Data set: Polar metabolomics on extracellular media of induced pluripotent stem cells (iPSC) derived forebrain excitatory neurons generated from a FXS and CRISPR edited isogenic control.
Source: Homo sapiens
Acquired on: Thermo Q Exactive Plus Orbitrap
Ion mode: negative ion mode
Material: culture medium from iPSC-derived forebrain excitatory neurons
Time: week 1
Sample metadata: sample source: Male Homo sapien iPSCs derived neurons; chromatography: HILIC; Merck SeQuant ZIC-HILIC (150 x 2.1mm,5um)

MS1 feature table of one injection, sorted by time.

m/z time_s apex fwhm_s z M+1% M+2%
106.075 204 4.1e4 6 - - -
182.056 204 4.1e4 6 - - -
221.068 204 4.0e4 10 - - -
125.054 204 3.9e4 6 - - -
140.071 204 3.9e4 12 - - -
136.990 204 3.8e4 12 - - -
234.063 204 3.2e4 4 - - -
117.020 206 2.3e5 7 - - -
170.081 206 1.6e5 23 - - -
199.073 206 1.5e5 78 - - -
126.940 206 1.1e5 6 - - -
144.019 206 1.1e5 136 - - -
119.043 206 1.0e5 79 - - -
106.043 206 1.0e5 32 - - -
178.073 206 7.7e4 26 - - -
139.014 206 7.6e4 174 - - -
96.044 206 6.7e4 36 - - -
216.052 206 6.0e4 13 - - -
120.032 206 5.8e4 13 - - -
136.998 206 5.7e4 19 - - -
107.060 206 5.0e4 9 - - -
153.066 206 4.6e4 10 - - -
126.091 206 4.5e4 10 - - -
125.071 206 4.5e4 10 - - -
192.041 206 4.2e4 6 - - -
94.037 207 5.0e4 16 - - -
95.979 207 3.8e4 12 - - -
415.023 207 3.3e4 17 1 23 -
99.007 209 5.8e4 22 - - -
194.905 209 5.3e4 10 - - -
211.097 210 4.6e4 7 - - -
139.006 212 5.2e4 9 - - -
143.070 212 4.6e4 36 - - -
185.154 212 3.7e4 9 - - -
245.079 213 3.4e4 10 - - -
151.014 215 5.0e4 7 - - -
128.071 215 3.3e4 7 - - -
233.104 215 3.2e4 9 - - -
178.081 215 3.2e4 6 - - -
137.939 216 5.6e4 51 - - -
